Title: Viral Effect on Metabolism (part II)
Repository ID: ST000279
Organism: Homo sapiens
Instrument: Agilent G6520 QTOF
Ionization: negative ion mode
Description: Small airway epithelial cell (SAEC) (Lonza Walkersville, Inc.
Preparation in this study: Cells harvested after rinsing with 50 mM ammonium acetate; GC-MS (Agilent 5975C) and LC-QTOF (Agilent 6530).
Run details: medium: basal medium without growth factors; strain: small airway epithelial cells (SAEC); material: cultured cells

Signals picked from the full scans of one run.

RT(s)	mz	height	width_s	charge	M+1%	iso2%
828	249.025	3.2e3	12	-	-	-
833	249.023	3.0e3	5	-	-	-
834	461.287	2.3e3	239	-	-	-
834	489.279	2.1e3	35	-	-	-
840	249.026	3.8e3	32	-	-	-
841	432.265	1.8e3	223	-	-	-
841	196.994	1.7e3	119	-	-	-
845	435.282	2.3e3	7	-	-	-
845	61.989	2.2e3	225	-	-	-
846	202.054	2.3e3	177	-	-	-
856	489.288	1.9e3	14	-	-	-
857	253.021	3.7e3	98	-	-	-
866	435.285	2.4e3	114	-	-	-
868	489.281	2.1e3	22	-	-	-
869	247.047	4.6e3	7	-	-	-
871	274.051	1.7e3	13	-	-	-
886	247.045	4.7e3	18	-	-	-
886	285.049	2.5e3	8	-	-	-
890	306.076	4.2e3	27	-	-	-
891	249.028	3.2e3	67	-	-	-
896	325.018	2.4e3	189	-	-	-
899	330.984	2.2e3	14	-	-	-
901	247.047	4.2e3	63	-	-	-
901	155.947	1.8e3	117	-	-	-
901	489.284	1.8e3	15	-	-	-
909	461.288	1.8e3	65	-	-	-
911	247.044	4.5e3	18	-	-	-
914	196.994	1.8e3	57	-	-	-
915	136.937	4.3e3	170	-	-	-
918	174.956	2.3e3	132	-	-	-
918	473.282	2.1e3	69	-	-	-
921	329.030	1.5e4	12	1	13	-
922	351.011	2.4e3	13	-	-	-
923	313.052	3.0e3	12	-	-	-
926	232.924	5.2e3	127	-	-	-
927	344.005	2.8e3	10	1	39	-
928	582.369	2.1e3	268	-	-	-
931	238.978	4.3e3	17	-	-	-
934	130.993	3.0e3	21	-	-	-
935	173.957	2.6e3	156	-	-	-
937	187.097	2.2e3	13	-	-	-
939	188.981	4.5e3	14	-	-	-
940	152.046	2.7e3	11	-	-	-
941	133.012	2.4e3	8	-	-	-
941	156.947	1.7e3	86	-	-	-
949	447.273	3.1e3	563	-	-	-
951	285.098	2.6e3	395	1	24	-
952	264.039	2.5e3	12	-	-	-
953	265.042	3.6e4	12	-	-	-
955	980.017	4.1e5	1073	1	22	5
955	982.993	8.0e4	4	1	20	-
955	966.998	4.1e4	4	1	21	3
955	966.001	3.1e4	4	-	-	-
955	283.264	2.9e4	4	1	18	-
955	1033.987	2.3e4	4	1	24	-
955	1176.235	1.6e4	4	1	42	-
955	1040.038	1.5e4	4	1	28	-
955	955.972	1.4e4	4	1	22	10
955	996.012	1.2e4	4	1	21	-
955	141.016	1.1e4	4	-	-	-
955	806.987	7.9e3	4	1	15	-
955	120.039	6.2e3	4	-	-	-
955	253.217	5.2e3	8	-	-	-
955	241.218	4.2e3	5	-	-	-
955	281.249	4.2e3	4	-	-	-
955	227.201	3.9e3	4	-	-	-
955	940.002	3.7e3	6	-	-	-
955	337.235	3.4e3	6	-	-	-
955	1030.012	2.9e3	7	1	21	-
955	96.969	2.7e3	14	-	-	-
955	325.182	2.7e3	7	-	-	-
955	691.976	2.3e3	5	-	-	-
955	311.167	2.2e3	9	-	-	-
955	269.247	1.7e3	4	-	-	-
956	363.010	2.6e3	8	-	-	-
958	118.942	4.0e3	10	-	-	-
958	134.916	2.3e3	11	-	-	-
960	288.950	4.0e3	10	1	18	14
960	198.955	1.7e3	22	-	-	-
968	247.055	2.1e3	7	-	-	-
980	353.027	1.2e4	11	1	20	5
981	165.019	7.1e5	18	1	9	1
981	121.030	6.8e5	18	1	8	1
981	77.040	4.1e4	20	1	8	-
981	187.001	1.3e4	15	1	12	-
981	202.975	4.8e3	13	1	11	-
981	143.012	2.7e3	14	-	-	-
982	368.999	2.1e3	7	1	24	19
982	242.967	1.7e3	11	-	-	-
998	599.378	1.8e3	418	1	39	-
1004	337.235	1.9e3	9	1	23	-
1004	281.248	1.7e3	9	-	-	-
1005	982.994	2.2e4	6	1	22	2
1005	1033.987	8.9e3	6	1	23	-
1005	1040.039	7.1e3	6	1	24	6
1005	1176.235	6.4e3	5	1	37	8
1005	955.972	4.8e3	6	1	20	39
1005	996.010	3.9e3	5	-	-	-
1005	253.217	1.8e3	9	-	-	-
1005	241.217	1.7e3	23	-	-	-
1013	581.368	5.5e3	536	-	-	-
1014	449.290	3.3e3	473	-	-	-
1016	450.313	1.8e3	43	-	-	-
1020	435.285	2.9e3	339	-	-	-
1020	463.293	1.7e3	24	-	-	-
1022	461.287	1.9e3	81	-	-	-
1028	365.230	1.8e3	8	-	-	-
1031	194.905	2.5e3	17	-	-	-
1034	194.938	2.1e3	50	-	-	-
1035	450.313	1.8e3	45	-	-	-
1039	256.237	2.3e3	13	-	-	-
1040	171.139	1.7e3	71	-	-	-
1043	249.019	2.3e3	16	-	-	-
1043	247.057	2.1e3	70	-	-	-
1054	433.295	1.7e4	478	-	-	-
1061	336.897	1.7e3	74	-	-	-
1062	364.237	1.7e3	170	-	-	-
1065	247.052	2.1e3	27	-	-	-
1066	253.020	2.1e3	135	-	-	-
1068	285.045	1.8e3	91	-	-	-
1072	256.236	2.3e3	76	-	-	-
1074	197.040	3.9e4	12	-	-	-
1074	249.019	2.1e3	34	-	-	-
1075	116.025	5.3e3	11	-	-	-
1080	194.939	1.9e3	11	-	-	-
1083	463.296	1.7e3	20	1	37	-
1088	582.370	2.1e3	262	-	-	-
1090	390.253	3.8e3	500	-	-	-
1093	194.937	2.0e3	9	-	-	-
1094	249.024	1.9e3	5	-	-	-
1096	156.948	1.8e3	82	-	-	-
1103	247.051	1.9e3	15	-	-	-
1106	247.054	2.3e3	36	1	20	-
1107	983.997	1.7e3	126	-	-	-
1108	194.938	2.5e3	26	-	-	-
1111	434.297	5.1e3	462	-	-	-
1112	249.021	1.7e3	30	-	-	-
1125	249.018	1.8e3	7	-	-	-
1127	440.040	2.0e3	11	-	-	-
1128	441.039	9.1e3	11	-	-	-
1129	426.023	1.8e3	12	-	-	-
1131	256.236	2.6e3	131	-	-	-
1139	276.222	1.8e3	214	-	-	-
1139	609.352	1.7e3	498	-	-	-
1140	407.279	1.2e4	437	-	-	-
1155	423.276	1.7e3	49	-	-	-
1157	156.947	2.2e3	70	-	-	-
1157	450.315	2.2e3	172	-	-	-
1158	249.023	1.8e3	55	-	-	-
1160	473.283	2.6e3	209	1	37	-
1160	364.238	1.8e3	154	-	-	-
1175	156.946	2.2e3	21	-	-	-
1176	275.220	9.4e3	267	-	-	-
1178	318.261	1.9e3	263	1	25	-
1182	476.335	2.9e3	420	-	-	-
1187	156.948	2.0e3	16	-	-	-
1188	408.281	3.6e3	402	-	-	-
1188	253.020	2.2e3	108	-	-	-
1191	473.281	2.1e3	57	-	-	-
1192	210.918	1.8e3	95	-	-	-
1196	285.046	2.1e3	182	-	-	-
1199	177.041	2.4e3	80	-	-	-
1201	155.947	3.0e3	182	-	-	-
1216	173.957	4.3e3	172	-	-	-
1225	505.987	2.8e3	15	-	-	-
1228	194.938	3.3e3	138	-	-	-
1228	132.936	1.8e3	138	-	-	-
1233	336.897	4.4e3	88	-	-	-
1234	210.917	2.3e3	9	-	-	-
1236	174.956	3.3e3	156	-	-	-
1236	473.280	1.9e3	18	-	-	-
1239	233.924	1.7e3	27	-	-	-
1240	435.288	2.4e3	6	-	-	-
1242	292.891	3.5e3	130	-	-	-
1243	210.922	1.7e3	7	-	-	-
1244	186.976	1.7e3	9	-	-	-
1246	258.921	5.4e3	130	-	-	-
1246	247.054	2.5e3	108	-	-	-
1246	210.920	2.1e3	6	-	-	-
1247	435.283	2.1e3	7	-	-	-
1248	136.937	7.0e3	169	-	-	-
1249	232.924	9.3e3	148	-	-	-
1249	286.911	2.1e3	78	-	-	-
1249	310.901	1.7e3	113	1	24	26
1253	194.950	3.5e3	6	-	-	-
1253	390.274	2.8e3	6	-	-	-
1253	156.958	2.5e3	5	-	-	-
1253	476.360	2.4e3	6	1	46	-
1253	607.415	1.9e3	6	1	42	-
1253	122.977	1.8e3	6	-	-	-
1253	234.937	1.7e3	6	-	-	-
1254	175.054	4.5e4	6	-	-	-
1254	407.302	1.1e4	6	-	-	-
1254	258.937	5.9e3	6	-	-	-
1254	253.035	1.9e3	6	-	-	-
1254	233.939	1.9e3	6	-	-	-
1254	473.306	1.9e3	4	-	-	-
1255	165.030	9.2e4	6	-	-	-
1255	77.046	6.5e3	6	1	7	-
1255	255.248	5.0e3	6	1	21	-
